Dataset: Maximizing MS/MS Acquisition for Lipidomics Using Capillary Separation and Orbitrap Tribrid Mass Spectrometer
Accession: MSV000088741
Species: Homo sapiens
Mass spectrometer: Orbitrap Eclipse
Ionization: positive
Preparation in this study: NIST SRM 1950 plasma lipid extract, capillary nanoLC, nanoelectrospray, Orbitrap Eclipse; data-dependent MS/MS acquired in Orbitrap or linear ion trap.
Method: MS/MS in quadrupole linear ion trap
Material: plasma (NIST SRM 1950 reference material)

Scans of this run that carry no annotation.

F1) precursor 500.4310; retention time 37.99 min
58.951=5 | 74.054=100 | 102.012=3 | 185.125=4 | 203.067=14 | 444.329=4

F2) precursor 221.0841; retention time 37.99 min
44.903=3 | 57.026=6 | 68.936=3 | 73.020=15 | 75.022=7 | 91.072=18 | 93.006=10 | 95.022=4 | 107.026=3 | 111.101=4 | 121.080=4 | 138.955=4 | 148.962=100 | 163.064=3 | 176.998=8 | 181.193=3 | 205.017=3 | 208.974=4

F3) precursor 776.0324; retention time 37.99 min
95.057=31 | 238.990=29 | 271.146=90 | 429.675=28 | 481.519=100 | 491.413=54 | 505.260=25 | 507.334=52 | 512.626=25 | 513.985=42 | 517.909=22 | 519.290=38 | 524.807=25 | 533.408=39 | 535.547=24 | 545.856=54 | 561.508=54 | 575.454=42

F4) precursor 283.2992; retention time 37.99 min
54.948=12 | 56.943=5 | 69.024=3 | 70.998=2 | 83.078=4 | 88.038=39 | 97.125=4 | 142.051=100

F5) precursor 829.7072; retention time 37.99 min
151.105=9 | 183.965=34 | 283.199=3 | 285.034=11 | 287.071=3 | 299.118=100 | 301.171=3 | 535.406=3 | 550.438=25 | 551.369=5 | 563.376=32 | 563.853=7 | 605.421=5 | 624.519=3 | 646.559=6 | 646.907=4 | 770.515=6 | 811.791=5

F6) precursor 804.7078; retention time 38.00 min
86.091=16 | 109.029=3 | 146.967=24 | 184.075=33 | 313.286=5 | 495.283=3 | 505.496=3 | 507.420=17 | 519.514=9 | 533.597=4 | 551.531=3 | 573.590=4 | 587.486=7 | 599.557=12 | 601.656=4 | 621.583=100 | 745.476=41 | 745.953=4

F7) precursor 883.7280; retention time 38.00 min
82.010=15 | 82.969=16 | 85.006=14 | 93.001=14 | 95.106=28 | 109.043=29 | 110.149=17 | 121.993=15 | 146.927=33 | 184.162=30 | 197.151=100 | 198.146=82 | 199.094=26 | 238.105=16 | 305.945=30 | 307.030=37 | 308.057=21 | 554.470=14

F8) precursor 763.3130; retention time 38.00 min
86.006=7 | 184.005=100 | 185.123=25 | 186.072=18 | 186.805=4 | 194.987=5 | 244.864=3 | 286.256=15 | 299.963=5 | 489.004=5 | 492.153=5 | 492.950=3 | 509.141=4 | 583.428=4 | 639.754=6 | 727.307=4 | 746.159=6 | 746.513=7

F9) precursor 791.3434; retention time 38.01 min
86.075=4 | 104.098=4 | 121.058=3 | 184.056=100 | 264.071=3 | 314.310=19 | 315.281=46 | 315.759=2 | 520.013=3 | 521.680=2 | 609.587=7 | 651.652=7 | 733.607=8 | 774.277=4 | 774.684=4 | 775.439=17

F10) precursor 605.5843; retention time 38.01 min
71.048=5 | 80.994=8 | 82.949=8 | 95.108=19 | 123.088=11 | 225.144=6 | 226.213=5 | 264.061=8 | 266.225=17 | 299.188=47 | 300.177=41 | 346.315=53 | 347.427=92 | 489.304=7 | 494.983=7 | 571.556=100 | 588.051=5 | 588.523=11

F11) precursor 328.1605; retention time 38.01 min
56.905=13 | 72.956=5 | 91.127=8 | 99.007=21 | 111.086=6 | 123.084=5 | 152.938=4 | 171.969=4 | 209.027=6 | 221.029=82 | 225.008=34 | 227.033=5 | 229.157=5 | 234.053=4 | 239.094=100 | 252.179=5 | 269.200=4 | 286.138=4

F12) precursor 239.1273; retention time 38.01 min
44.927=55 | 56.971=68 | 69.101=21 | 73.015=44 | 83.070=21 | 89.090=43 | 91.128=100 | 95.007=27 | 97.036=18 | 105.057=61 | 109.128=23 | 123.100=39 | 133.037=20 | 161.028=19 | 164.976=17 | 211.175=16 | 220.911=77 | 221.230=50

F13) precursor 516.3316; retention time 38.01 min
74.043=18 | 85.038=22 | 88.099=17 | 88.949=13 | 90.069=14 | 119.052=100 | 127.062=27 | 135.003=23 | 155.075=26 | 236.051=14 | 318.874=15 | 327.390=28 | 355.115=81 | 359.310=14 | 404.280=26 | 415.292=27 | 481.252=18 | 498.443=21

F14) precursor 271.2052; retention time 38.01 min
55.010=48 | 56.965=52 | 81.027=55 | 83.062=28 | 85.089=23 | 88.050=43 | 95.099=33 | 97.060=28 | 99.057=33 | 123.104=24 | 130.112=44 | 135.053=21 | 142.098=100 | 147.057=25 | 175.075=24 | 187.144=19 | 228.829=62 | 253.049=21

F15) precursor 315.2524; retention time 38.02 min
56.933=69 | 71.045=50 | 81.051=47 | 95.129=30 | 97.097=25 | 109.049=26 | 121.083=42 | 122.115=30 | 139.035=100 | 140.078=86 | 149.019=27 | 150.032=25 | 185.078=26 | 186.086=23 | 202.979=24 | 204.023=79 | 216.019=61 | 260.015=25

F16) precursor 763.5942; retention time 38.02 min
86.062=4 | 100.068=2 | 125.089=4 | 184.041=100 | 185.077=44 | 186.061=16 | 187.083=4 | 286.259=16 | 635.280=2 | 746.395=4

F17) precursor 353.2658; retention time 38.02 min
56.941=100 | 71.040=44 | 80.971=40 | 82.986=53 | 85.115=28 | 97.005=52 | 98.962=53 | 100.063=43 | 101.024=25 | 109.094=25 | 121.029=32 | 123.162=30 | 162.970=24 | 196.969=26 | 233.241=46 | 265.197=28 | 307.108=21 | 335.104=23

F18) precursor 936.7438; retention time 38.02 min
81.049=45 | 94.952=35 | 104.124=26 | 107.030=22 | 109.084=25 | 149.165=25 | 197.061=100 | 203.148=18 | 215.047=30 | 255.163=29 | 305.867=21 | 306.187=54 | 553.534=18 | 619.402=19 | 640.499=20 | 667.732=19 | 721.557=18 | 936.732=100

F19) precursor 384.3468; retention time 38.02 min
56.963=16 | 59.019=34 | 71.051=8 | 81.051=11 | 82.964=10 | 85.086=7 | 95.039=9 | 96.987=8 | 102.048=14 | 111.095=10 | 123.039=12 | 143.066=9 | 197.047=6 | 202.034=13 | 321.197=12 | 328.117=27 | 338.260=6 | 356.770=100

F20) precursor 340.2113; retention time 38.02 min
54.942=18 | 56.962=100 | 70.965=18 | 83.107=24 | 95.091=24 | 100.047=60 | 121.111=22 | 123.092=19 | 149.024=20 | 165.053=28 | 182.118=21 | 210.108=41 | 213.248=31 | 221.059=23 | 227.168=51 | 249.070=42 | 267.155=34 | 284.141=21

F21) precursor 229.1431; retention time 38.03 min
54.981=30 | 57.088=16 | 69.061=45 | 71.083=11 | 72.938=9 | 82.957=14 | 95.006=22 | 100.007=100 | 100.970=10 | 105.072=11 | 107.934=36 | 109.049=12 | 114.087=19 | 115.076=19 | 123.082=8 | 151.016=22 | 169.048=8 | 182.951=11

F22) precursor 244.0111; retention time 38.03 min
54.948=78 | 57.962=3 | 72.980=26 | 83.113=100 | 84.915=4 | 97.111=5 | 111.986=3 | 114.004=3 | 121.028=3 | 141.040=7 | 153.068=3 | 159.952=12 | 161.943=3 | 184.111=3 | 188.081=5 | 215.897=3 | 216.203=4 | 225.996=4

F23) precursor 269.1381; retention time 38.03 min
54.938=29 | 56.959=52 | 58.949=9 | 69.028=8 | 71.019=26 | 81.060=9 | 85.015=8 | 88.054=10 | 95.097=17 | 99.002=100 | 100.103=45 | 103.105=12 | 109.100=16 | 154.144=8 | 158.005=39 | 196.140=13 | 210.113=17 | 228.039=8

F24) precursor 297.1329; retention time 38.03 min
54.945=48 | 68.951=22 | 71.039=11 | 73.058=23 | 81.030=27 | 82.990=11 | 91.063=21 | 94.983=16 | 97.062=23 | 121.108=14 | 132.999=15 | 225.012=34 | 226.091=11 | 226.971=100 | 229.006=14 | 279.224=14 | 281.015=14 | 282.925=23

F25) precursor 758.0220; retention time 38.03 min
86.082=5 | 148.999=4 | 183.967=100 | 224.974=4 | 239.164=3 | 281.024=3 | 299.020=23 | 355.034=7 | 358.932=12 | 384.833=8 | 415.020=8 | 426.923=6 | 429.084=6 | 468.735=4 | 503.128=5 | 510.988=5 | 525.934=6 | 552.934=10

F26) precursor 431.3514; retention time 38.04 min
56.963=28 | 71.051=22 | 73.006=34 | 73.929=15 | 81.070=15 | 83.117=14 | 91.080=20 | 97.079=18 | 151.010=31 | 164.960=38 | 166.913=100 | 193.042=24 | 217.139=22 | 221.250=14 | 342.907=17 | 359.800=14 | 361.000=89 | 413.304=17

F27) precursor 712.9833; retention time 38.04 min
353.854=14 | 381.767=69 | 396.840=18 | 397.709=12 | 424.006=25 | 437.837=12 | 438.851=28 | 439.217=18 | 465.861=41 | 480.835=19 | 507.983=63 | 518.869=18 | 524.031=20 | 560.843=12 | 561.734=13 | 575.942=100 | 588.955=15 | 603.039=36

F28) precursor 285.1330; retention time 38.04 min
54.914=30 | 56.921=92 | 62.909=30 | 69.021=27 | 71.062=44 | 89.007=32 | 95.054=29 | 99.057=82 | 108.978=29 | 111.038=25 | 142.018=52 | 143.074=28 | 144.131=55 | 161.112=46 | 225.219=28 | 267.114=41 | 268.926=100 | 271.010=25

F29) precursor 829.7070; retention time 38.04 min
81.105=8 | 147.041=7 | 151.060=9 | 184.060=44 | 284.083=7 | 285.089=12 | 286.936=8 | 297.114=7 | 299.067=94 | 300.051=100 | 301.075=24 | 534.527=8 | 551.450=26 | 552.313=26 | 564.435=26 | 565.457=38 | 648.484=44 | 772.497=8

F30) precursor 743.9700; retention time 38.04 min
86.020=5 | 184.065=100 | 184.885=6 | 286.111=13 | 287.348=13 | 396.295=4 | 414.825=3 | 415.977=4 | 499.869=4 | 514.685=6 | 515.064=4 | 528.938=4 | 542.125=4 | 574.737=4 | 623.059=5 | 623.972=6 | 705.096=3 | 711.602=5

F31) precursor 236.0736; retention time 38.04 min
55.902=12 | 56.958=38 | 58.004=13 | 59.008=5 | 76.943=14 | 95.022=50 | 102.118=8 | 104.057=17 | 105.062=10 | 135.011=6 | 140.987=50 | 159.009=4 | 161.996=4 | 179.080=11 | 180.079=23 | 194.086=3 | 218.205=4 | 219.035=100

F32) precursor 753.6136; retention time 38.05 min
86.053=5 | 184.097=100 | 185.135=27 | 186.033=13 | 570.450=6

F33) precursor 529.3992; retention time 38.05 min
84.972=6 | 86.031=5 | 102.096=31 | 103.134=6 | 104.073=70 | 184.060=100 | 346.340=3 | 452.425=5 | 511.486=25

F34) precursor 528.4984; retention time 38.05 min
58.891=12 | 83.076=25 | 85.112=100 | 88.073=10 | 95.112=12 | 104.136=31 | 111.019=16 | 117.159=15 | 132.997=18 | 184.017=44 | 201.904=13 | 245.265=10 | 283.306=40 | 398.661=13 | 402.985=18 | 444.914=12 | 511.507=10 | 516.784=19

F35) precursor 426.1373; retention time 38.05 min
71.085=4 | 100.084=3 | 101.061=13 | 123.022=4 | 159.105=3 | 210.912=3 | 227.036=3 | 228.973=100 | 230.965=8 | 271.055=78 | 285.030=3 | 289.065=8 | 348.987=26 | 355.727=63 | 370.362=4 | 384.030=3 | 390.155=3 | 409.224=6

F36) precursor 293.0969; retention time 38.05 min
56.981=9 | 58.930=7 | 71.043=7 | 83.075=4 | 95.062=4 | 101.048=54 | 109.050=4 | 123.061=100 | 135.118=5 | 136.988=4 | 149.051=23 | 177.062=4 | 191.090=4 | 197.072=11 | 209.237=5 | 237.199=4 | 247.112=5 | 275.123=5

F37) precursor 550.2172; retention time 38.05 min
149.112=5 | 221.125=7 | 222.113=6 | 223.075=6 | 224.127=5 | 227.071=5 | 239.178=8 | 240.024=8 | 241.090=9 | 300.109=5 | 301.071=5 | 357.140=5 | 372.109=6 | 384.714=100 | 426.812=59 | 468.841=38 | 497.238=6 | 511.007=21

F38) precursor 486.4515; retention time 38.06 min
60.016=100 | 85.043=5 | 88.030=12 | 102.035=25 | 202.053=8 | 206.931=5 | 215.260=6 | 337.023=9 | 345.290=6 | 359.096=6 | 367.251=5 | 368.128=7 | 374.868=13 | 385.689=6 | 402.374=6 | 402.747=7 | 415.244=7 | 433.383=7

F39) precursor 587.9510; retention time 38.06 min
354.745=34 | 355.311=15 | 355.768=100 | 370.423=36 | 370.990=33 | 387.790=53 | 397.693=55 | 398.127=23 | 412.827=38 | 429.418=39 | 429.790=25 | 439.749=56 | 440.210=21 | 455.036=27 | 471.898=29 | 481.791=26 | 513.955=39 | 555.975=30

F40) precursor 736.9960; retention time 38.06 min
384.757=43 | 427.013=18 | 428.856=14 | 441.800=25 | 468.661=27 | 483.727=17 | 511.030=76 | 511.783=15 | 526.003=27 | 553.077=60 | 577.684=19 | 584.733=21 | 616.885=26 | 619.909=69 | 630.890=15 | 658.559=18 | 659.148=100 | 719.003=20

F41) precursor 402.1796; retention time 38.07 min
73.007=6 | 99.030=100 | 100.059=30 | 149.127=9 | 150.006=8 | 171.179=13 | 185.063=7 | 221.090=13 | 222.120=19 | 225.064=28 | 226.016=44 | 238.954=16 | 239.975=24 | 295.171=13 | 296.081=41 | 298.990=6 | 299.926=17 | 314.202=9

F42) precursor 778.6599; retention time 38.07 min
142.079=18 | 146.862=12 | 239.100=40 | 243.100=18 | 255.093=16 | 271.071=100 | 481.576=26 | 491.451=45 | 507.372=24 | 514.012=12 | 519.455=20 | 545.850=14 | 581.934=15 | 595.298=15 | 609.074=13 | 654.692=18 | 718.928=12 | 719.617=15

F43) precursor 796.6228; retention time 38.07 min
86.065=3 | 146.987=2 | 184.077=100 | 184.983=12

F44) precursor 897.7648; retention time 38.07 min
79.051=13 | 81.040=17 | 91.063=10 | 93.068=10 | 95.016=32 | 109.069=19 | 135.119=12 | 137.991=9 | 149.173=13 | 151.155=10 | 337.331=10 | 597.625=20 | 598.609=42 | 599.599=99 | 600.549=100 | 601.608=76 | 602.539=55 | 880.617=9

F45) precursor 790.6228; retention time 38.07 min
81.046=3 | 95.124=4 | 109.135=3 | 121.013=4 | 147.008=2 | 184.033=100 | 185.058=20 | 186.045=11 | 493.415=3 | 495.712=3 | 517.361=3 | 519.497=7 | 545.454=4 | 573.491=3 | 575.361=5 | 607.521=2 | 649.493=3 | 731.409=4

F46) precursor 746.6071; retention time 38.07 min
86.093=4 | 184.082=100 | 184.885=4 | 286.265=13 | 541.897=5 | 605.587=5 | 622.609=4 | 623.951=3 | 746.611=23

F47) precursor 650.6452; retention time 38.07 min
184.096=12 | 264.235=100 | 264.781=6 | 282.193=14 | 368.442=6 | 424.970=10 | 439.903=4 | 441.741=4 | 442.754=4 | 466.867=16 | 481.804=4 | 508.932=26 | 523.787=9 | 524.101=5 | 551.054=29 | 583.000=9 | 632.605=31 | 650.649=48

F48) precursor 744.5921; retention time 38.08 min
95.080=3 | 97.088=2 | 146.920=6 | 184.109=100 | 185.048=10 | 271.992=2 | 429.722=2 | 456.829=3 | 471.573=3 | 498.835=7 | 513.729=2 | 528.074=3 | 540.863=9 | 549.485=2 | 604.620=16 | 621.496=12 | 622.900=13 | 703.930=3

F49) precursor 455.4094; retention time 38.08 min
56.981=14 | 95.111=13 | 100.909=9 | 111.102=10 | 123.097=9 | 149.062=9 | 159.159=10 | 167.012=19 | 185.061=10 | 202.041=6 | 213.120=17 | 231.139=100 | 284.828=10 | 324.333=10 | 354.875=6 | 357.989=10 | 371.790=6 | 437.185=11

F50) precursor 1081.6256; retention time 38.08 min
314.342=100 | 371.117=4 | 402.795=11 | 404.968=3 | 415.005=5 | 416.071=2 | 434.972=11 | 453.058=13 | 455.072=19 | 473.058=39 | 473.652=3 | 489.377=3 | 490.681=3 | 491.077=9 | 703.196=3 | 716.700=3 | 768.309=15 | 979.628=2

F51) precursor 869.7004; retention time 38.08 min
81.022=32 | 109.126=12 | 121.105=21 | 123.134=12 | 135.090=21 | 163.184=16 | 237.217=12 | 243.210=11 | 263.186=14 | 337.376=21 | 571.532=45 | 572.517=71 | 573.477=61 | 574.497=100 | 598.526=73 | 599.524=12 | 600.540=36 | 841.713=12

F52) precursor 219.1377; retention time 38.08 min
54.954=15 | 55.893=4 | 57.025=4 | 58.984=3 | 69.043=3 | 83.017=12 | 84.093=10 | 94.993=5 | 100.111=100 | 101.047=11 | 111.074=20 | 112.037=21 | 129.003=3 | 130.134=5 | 155.087=16 | 155.972=37 | 172.986=3 | 174.035=21

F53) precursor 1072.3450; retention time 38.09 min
148.952=45 | 167.109=20 | 221.007=49 | 222.232=24 | 224.935=73 | 225.237=18 | 225.940=30 | 226.786=20 | 227.161=49 | 239.025=100 | 240.058=24 | 240.871=22 | 241.285=27 | 299.049=42 | 299.896=35 | 301.058=25 | 355.030=19 | 357.130=20

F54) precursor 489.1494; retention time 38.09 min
91.004=9 | 105.029=100 | 119.013=8 | 123.027=51 | 135.102=15 | 149.091=11 | 195.160=7 | 197.068=11 | 318.823=6 | 328.208=11 | 356.851=7 | 377.193=8 | 401.053=32 | 411.152=44 | 418.905=20 | 419.447=7 | 447.291=6 | 471.400=10

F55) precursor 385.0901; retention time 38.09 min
73.059=13 | 91.086=12 | 99.063=6 | 123.072=6 | 149.003=14 | 166.971=10 | 202.134=5 | 221.104=27 | 225.016=70 | 227.046=11 | 239.091=34 | 280.984=4 | 295.179=11 | 299.029=18 | 313.052=3 | 334.650=2 | 356.783=100 | 358.851=3

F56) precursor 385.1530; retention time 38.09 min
72.914=31 | 91.024=34 | 149.073=46 | 167.067=35 | 221.054=38 | 222.983=44 | 225.043=75 | 225.938=29 | 227.047=100 | 238.781=22 | 239.161=22 | 240.943=45 | 295.040=18 | 297.104=26 | 298.994=33 | 301.021=52 | 331.210=29 | 358.654=40

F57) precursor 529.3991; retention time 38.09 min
56.957=3 | 81.080=5 | 86.069=6 | 102.112=14 | 103.008=4 | 104.136=72 | 105.074=19 | 177.084=4 | 184.052=100 | 185.139=31 | 345.397=3 | 369.190=28 | 400.955=4 | 453.126=3 | 458.306=4 | 485.181=3 | 495.455=3 | 512.371=17

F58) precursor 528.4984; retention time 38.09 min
86.108=6 | 103.117=7 | 104.088=78 | 184.043=100 | 257.988=2 | 410.970=2 | 511.260=8 | 511.625=9

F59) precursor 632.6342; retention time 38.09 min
121.115=3 | 252.259=14 | 264.236=100 | 282.273=18 | 355.013=3 | 382.469=5 | 382.896=8 | 397.816=7 | 424.955=4 | 439.235=4 | 466.928=14 | 467.941=3 | 481.821=6 | 508.920=12 | 523.937=13 | 551.082=16 | 614.639=4 | 632.627=26

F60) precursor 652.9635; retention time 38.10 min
428.814=26 | 429.901=38 | 471.666=18 | 472.008=39 | 485.465=20 | 486.100=25 | 486.660=34 | 504.987=35 | 513.883=57 | 528.899=61 | 529.292=23 | 531.951=56 | 533.962=20 | 554.150=17 | 555.948=100 | 560.725=17 | 587.817=34 | 596.186=16
